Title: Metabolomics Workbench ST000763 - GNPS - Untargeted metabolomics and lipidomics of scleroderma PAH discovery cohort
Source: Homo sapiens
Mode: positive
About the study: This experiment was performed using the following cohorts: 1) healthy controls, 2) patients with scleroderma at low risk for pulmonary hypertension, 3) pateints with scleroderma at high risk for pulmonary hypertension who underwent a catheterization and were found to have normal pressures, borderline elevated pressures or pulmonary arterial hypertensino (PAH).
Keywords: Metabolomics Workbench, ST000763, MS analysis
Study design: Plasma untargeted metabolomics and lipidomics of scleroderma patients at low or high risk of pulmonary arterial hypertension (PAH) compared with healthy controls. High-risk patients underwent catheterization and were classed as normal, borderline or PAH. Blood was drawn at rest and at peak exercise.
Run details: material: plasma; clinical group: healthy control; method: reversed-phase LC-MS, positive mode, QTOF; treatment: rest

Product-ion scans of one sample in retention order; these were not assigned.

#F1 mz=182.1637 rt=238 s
  84.0799:999
  165.0552:968
  122.0720:832
  99.0904:562
  165.1096:484

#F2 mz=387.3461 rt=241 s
  387.3405:999
  327.0793:895
  173.1283:548
  369.3334:500
  215.1405:207
  370.1138:193
  328.1907:168
  85.0639:158
  131.0832:153
  370.1841:107

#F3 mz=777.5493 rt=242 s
  618.1855:999
  616.1786:273
  759.5559:257
  760.4466:198
  219.1733:161
  717.3654:147
  616.1617:119
  673.4062:118
  220.1745:96
  617.1730:95

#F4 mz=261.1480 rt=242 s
  98.9755:999
  160.0356:374
  140.0018:298
  141.0104:282
  159.0368:249
  219.1019:227
  261.1490:177
  99.9819:152
  178.0672:117
  140.9867:104

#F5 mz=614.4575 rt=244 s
  614.4561:999
  597.3851:289
  573.4160:115
  555.1617:114
  429.2348:92
  597.3611:79
  100.1119:72
  555.1798:63
  489.0584:47
  281.2404:35

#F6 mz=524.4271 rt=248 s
  479.3752:999
  419.3535:296
  524.4259:205
  461.3559:170
  153.0551:93
  321.2290:91
  507.4237:89
  251.1582:85
  307.2141:69
  489.4352:62

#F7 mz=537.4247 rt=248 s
  537.4249:999
  59.0639:178
  477.3179:94
  417.2924:35
  477.1837:28
  151.0714:16
  147.0710:10

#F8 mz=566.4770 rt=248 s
  566.4733:999
  369.3514:822
  479.3691:535
  88.1137:358
  419.3560:99
  461.3555:75
  293.2154:60
  147.1159:58
  461.3763:47
  391.3139:43

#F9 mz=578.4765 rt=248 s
  479.3729:999
  578.4809:893
  561.4845:507
  419.3519:189
  543.4707:137
  461.3647:122
  100.1135:77
  525.4717:49
  293.2115:44
  307.2291:43

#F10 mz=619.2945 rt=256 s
  619.2936:999
  589.2823:173
  563.2339:90
  560.1487:41
  361.1547:29
  560.1884:24
  463.1805:19
  507.1669:12
  533.2223:11
  117.0062:8

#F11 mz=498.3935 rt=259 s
  399.2495:999
  372.9712:386
  100.1139:357
  498.3924:316
  299.1607:179
  344.9424:83
  199.0712:57
  463.3816:48
  445.4098:47
  378.2671:43

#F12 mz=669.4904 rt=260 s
  669.4890:999
  610.4168:225
  486.4280:167
  609.4058:15
  584.4803:14
  100.1145:11
  570.3145:10
  59.0635:9
  570.3396:9
